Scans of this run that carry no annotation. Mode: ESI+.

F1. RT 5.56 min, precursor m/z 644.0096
146.098:9
164.070:6
208.886:6
229.986:7
278.187:8
299.993:7
429.819:7
438.213:8
513.022:6
539.290:6
540.379:7
616.185:7
641.010:17
644.011:100

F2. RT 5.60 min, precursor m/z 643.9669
135.125:51
208.919:46
211.019:49
215.189:41
269.998:47
411.037:47
463.870:42
563.035:44
584.268:42
594.170:51
602.046:100
606.208:46
641.005:64
641.271:63

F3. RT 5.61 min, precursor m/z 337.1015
136.013:5
140.919:8
153.056:5
193.068:7
268.078:5
288.341:8
292.900:6
296.070:5
304.123:9
321.982:8
325.026:8
330.923:8
332.225:6
337.104:100

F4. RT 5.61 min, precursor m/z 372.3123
113.951:36
243.944:46
245.934:48
254.926:41
271.228:41
277.980:41
308.997:38
315.172:38
328.004:36
338.997:44
339.997:37
350.001:48
358.000:100
360.017:38

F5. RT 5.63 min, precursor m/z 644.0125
142.084:5
197.031:5
207.003:5
317.059:7
335.954:6
401.265:6
423.001:6
478.773:7
504.473:6
589.204:6
602.029:7
641.315:5
641.504:15
644.006:100

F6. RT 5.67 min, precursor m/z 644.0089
311.140:15
355.361:9
383.077:10
434.864:8
555.076:10
572.444:10
581.001:11
591.995:10
596.781:14
598.279:9
605.308:8
611.911:12
622.031:10
644.012:100

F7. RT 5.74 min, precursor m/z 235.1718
84.966:6
99.989:7
116.044:6
133.073:7
133.927:7
155.036:6
179.108:28
207.054:6
207.927:9
212.855:8
224.123:9
230.004:12
231.093:7
235.172:100

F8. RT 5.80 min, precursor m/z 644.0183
155.012:8
190.959:9
199.129:8
241.127:7
280.113:8
286.064:7
329.342:8
530.925:8
539.271:8
598.023:8
602.012:11
629.261:6
641.014:8
644.014:100

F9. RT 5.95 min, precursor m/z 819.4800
156.990:8
167.060:8
184.077:41
221.055:9
321.135:8
322.144:8
421.233:100
422.235:49
425.323:8
446.893:9
478.326:8
588.970:9
653.985:12
768.900:8

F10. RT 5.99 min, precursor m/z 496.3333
125.003:7
157.082:5
184.076:100
229.045:5
239.238:11
250.249:5
313.283:10
322.349:6
323.967:5
331.275:7
406.459:6
417.339:7
455.219:6
494.359:6

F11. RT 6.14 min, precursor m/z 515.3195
86.101:6
101.030:5
104.111:8
146.983:4
168.077:5
313.168:4
313.278:6
341.113:5
400.371:4
459.246:13
471.016:5
478.322:4
513.812:6
515.320:100

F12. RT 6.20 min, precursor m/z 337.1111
123.050:76
125.027:82
125.089:71
152.931:47
154.952:50
217.137:100
232.936:59
267.003:59
293.086:47
303.954:91
317.167:56
330.921:68
333.237:62

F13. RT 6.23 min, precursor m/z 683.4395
104.113:3
124.055:3
127.151:4
188.924:4
199.091:4
215.091:4
252.152:3
257.949:3
271.160:4
390.171:4
539.521:11
597.321:3
644.991:4
683.437:100

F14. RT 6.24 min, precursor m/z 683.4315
251.022:3
326.287:3
337.080:3
420.896:3
460.026:3
513.793:3
538.505:3
539.442:3
539.516:6
599.346:3
619.017:3
628.980:4
679.560:4
683.431:100

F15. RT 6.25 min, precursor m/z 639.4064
201.076:2
215.100:2
243.125:2
271.153:2
292.997:2
365.135:2
504.473:2
529.182:2
551.930:2
553.284:2
558.655:2
576.540:2
605.551:2
639.407:100

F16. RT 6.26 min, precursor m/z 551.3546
112.998:4
164.964:4
194.076:4
288.922:7
345.989:6
369.338:5
415.818:4
461.263:5
465.240:9
506.965:4
512.088:4
548.288:7
548.338:4
551.356:100

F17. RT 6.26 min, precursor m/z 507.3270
85.106:6
233.908:9
243.124:10
325.277:14
337.265:7
367.285:7
404.131:10
405.946:7
407.215:7
463.848:8
467.232:6
487.177:6
505.283:7
507.329:100

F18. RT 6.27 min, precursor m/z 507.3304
97.995:3
155.071:4
171.073:7
177.012:4
201.046:3
268.843:4
303.114:4
337.291:4
378.763:4
381.180:4
421.225:12
423.240:4
505.338:5
507.330:100

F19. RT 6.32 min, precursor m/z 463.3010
111.050:5
116.975:6
129.102:6
154.023:5
205.996:6
206.925:4
224.883:4
287.988:10
310.318:6
341.215:4
341.337:6
431.187:4
461.221:4
463.301:100

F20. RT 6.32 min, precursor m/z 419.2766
131.008:9
132.053:7
200.110:6
234.122:9
293.134:6
312.997:6
339.088:7
339.224:20
340.226:9
342.784:9
357.234:14
375.235:16
417.769:13
419.276:100

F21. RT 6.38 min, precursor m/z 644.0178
109.031:87
110.066:82
161.967:68
171.118:79
197.082:68
314.053:76
316.101:95
317.062:71
337.226:68
444.038:68
487.018:71
532.597:68
573.537:100
599.944:71

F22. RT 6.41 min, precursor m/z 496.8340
173.948:12
184.022:12
184.078:100
185.088:16
211.055:13
230.057:17
234.030:14
313.278:20
322.354:18
353.311:29
366.746:13
437.215:18
478.327:13
496.840:39

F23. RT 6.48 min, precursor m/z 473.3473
118.003:8
129.110:10
164.981:11
214.996:10
246.116:10
256.889:9
299.304:8
321.158:8
334.122:14
363.109:12
403.194:7
430.824:9
443.243:11
473.344:100

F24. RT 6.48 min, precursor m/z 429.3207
140.070:11
149.136:8
176.033:10
240.018:9
265.186:9
331.208:9
336.047:9
368.249:11
380.931:10
389.834:12
404.308:10
408.470:8
427.358:15
429.318:100

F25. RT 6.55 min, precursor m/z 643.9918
201.046:82
207.009:63
361.125:71
417.286:74
456.272:79
478.312:63
490.503:71
504.855:92
516.035:63
543.659:100
580.986:68
581.230:68
640.384:68
641.001:76

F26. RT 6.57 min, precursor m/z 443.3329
149.062:7
151.102:7
151.979:7
156.982:7
162.922:7
166.095:8
258.051:9
274.254:7
303.234:7
307.105:7
342.248:7
375.182:13
408.732:10
443.334:100

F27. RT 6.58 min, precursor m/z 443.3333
158.091:7
160.931:5
252.116:7
304.926:6
340.799:8
354.946:6
355.159:6
397.184:5
399.116:6
405.203:5
421.809:6
424.319:5
441.209:15
443.334:100

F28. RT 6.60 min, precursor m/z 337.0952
93.034:43
99.990:95
186.106:86
225.172:49
248.969:100
256.264:49
260.967:86
287.946:65
329.152:81

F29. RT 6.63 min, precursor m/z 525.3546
137.877:12
170.065:10
173.034:11
267.268:13
340.293:14
341.303:100
342.312:20
354.300:12
381.289:11
421.278:18
485.175:12
507.305:10
508.308:19
525.357:58

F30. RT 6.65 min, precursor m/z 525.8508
88.045:20
106.056:55
173.026:24
180.954:11
184.072:14
186.133:12
260.066:13
340.290:11
341.311:100
354.310:18
421.276:29
426.825:11
440.306:13
508.320:11

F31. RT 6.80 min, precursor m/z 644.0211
215.139:9
237.018:7
275.098:8
287.063:8
317.179:16
323.223:8
344.229:7
558.168:10
568.057:9
581.076:7
603.558:7
624.931:9
642.370:11
644.014:100

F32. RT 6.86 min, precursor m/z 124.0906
84.066:8
90.954:9
124.091:100

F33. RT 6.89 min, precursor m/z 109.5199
87.008:66
88.008:35
96.014:100
97.014:41
99.017:55

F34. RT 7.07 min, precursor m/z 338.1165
80.953:91
123.122:74
220.967:100
270.919:49
272.976:46
276.158:71

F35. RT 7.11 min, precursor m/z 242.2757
183.084:100
188.053:55

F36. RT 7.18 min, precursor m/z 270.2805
85.106:12
99.121:11
126.037:15
150.096:14
162.118:18
189.036:9
189.110:11
198.103:20
228.246:18
229.145:13
261.118:14
270.283:100

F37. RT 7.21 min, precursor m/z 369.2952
86.063:78
90.980:51
155.107:59
179.164:54
183.062:68
204.970:56
229.923:49
251.085:93
284.913:76
308.984:73
314.177:68
346.660:66
364.153:100
367.182:49

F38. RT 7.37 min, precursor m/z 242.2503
85.104:18
116.007:9
143.088:6
158.991:11
168.985:14
179.978:9
202.086:10
220.046:7
242.250:100

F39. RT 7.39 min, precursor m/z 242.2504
84.090:6
111.121:13
139.992:6
224.202:13
224.240:8
242.253:100

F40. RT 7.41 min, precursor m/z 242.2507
82.953:5
83.090:5
84.083:4
85.105:6
107.969:5
134.973:8
138.109:8
154.164:5
188.137:7
224.236:7
242.251:100

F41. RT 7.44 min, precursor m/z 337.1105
135.084:4
135.108:4
185.118:4
200.949:4
235.134:4
257.244:5
271.026:4
313.212:13
320.127:5
327.231:4
331.211:12
335.208:4
335.309:4
337.107:100

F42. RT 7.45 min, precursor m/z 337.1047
97.106:10
169.048:10
251.095:7
294.087:5
294.733:5
303.303:6
303.992:7
313.200:9
317.139:6
331.215:20
332.223:6
333.218:5
333.258:6
337.103:100

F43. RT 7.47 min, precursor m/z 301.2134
83.089:7
85.105:7
86.112:6
90.067:11
99.123:8
111.120:7
240.235:7
249.895:7
257.251:17
258.121:7
258.248:19
259.249:20
276.255:13
301.211:100

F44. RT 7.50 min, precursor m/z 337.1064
80.957:6
95.091:5
179.106:5
271.153:4
295.076:5
303.270:6
314.197:5
327.758:8
331.217:8
337.107:100

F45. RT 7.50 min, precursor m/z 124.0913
95.073:5
124.093:100

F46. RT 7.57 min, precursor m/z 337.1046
83.090:5
107.058:4
107.964:4
142.108:3
164.157:4
190.070:5
205.201:5
211.114:3
223.148:4
227.060:3
234.030:6
309.910:4
321.310:4
337.106:100

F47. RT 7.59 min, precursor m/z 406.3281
156.978:4
158.031:5
162.996:6
184.073:11
200.954:8
258.046:6
264.265:12
285.193:5
339.221:22
357.237:13
360.330:5
370.700:7
399.846:5
406.333:100

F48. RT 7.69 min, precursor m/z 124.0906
115.955:3
115.966:4
116.975:8
124.091:100

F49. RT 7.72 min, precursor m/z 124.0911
83.067:3
124.091:100

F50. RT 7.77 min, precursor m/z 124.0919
108.048:5
116.975:5
124.090:100

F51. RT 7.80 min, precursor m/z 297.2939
85.027:10
93.041:8
131.107:8
155.099:10
178.084:8
200.202:11
237.111:6
244.155:8
254.897:6
256.266:100
257.266:30

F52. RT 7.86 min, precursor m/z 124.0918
115.964:4
124.090:100

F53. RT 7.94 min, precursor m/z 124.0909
115.971:6
124.091:100

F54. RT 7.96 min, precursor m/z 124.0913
83.067:8
116.979:10
124.090:100

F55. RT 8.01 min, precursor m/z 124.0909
113.969:3
115.970:2
116.973:3
124.090:100

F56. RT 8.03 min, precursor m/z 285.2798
85.106:9
89.063:7
97.071:8
103.077:8
129.097:7
135.098:7
141.949:8
163.146:7
173.160:7
233.896:7
240.843:11
247.236:8
262.985:8
285.282:100

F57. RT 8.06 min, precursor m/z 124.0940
116.976:6
122.007:3
124.091:100

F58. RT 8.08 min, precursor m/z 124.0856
78.040:58
107.070:100

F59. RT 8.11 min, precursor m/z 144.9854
121.971:100
123.969:15
131.964:4
132.965:6
144.987:30

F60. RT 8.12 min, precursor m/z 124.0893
83.068:8
102.962:7
115.976:4
124.091:100

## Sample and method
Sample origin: Homo sapiens
Acquired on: impact
Study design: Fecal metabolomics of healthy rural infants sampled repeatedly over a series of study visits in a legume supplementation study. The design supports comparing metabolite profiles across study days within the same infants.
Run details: clinical group: healthy; method: C18 reverse phase, ESI positive, Maxis Impact HD; time: day 12; material: feces; extract: ethanol-water (9:1)
Dataset: Malawi Legume Study
MassIVE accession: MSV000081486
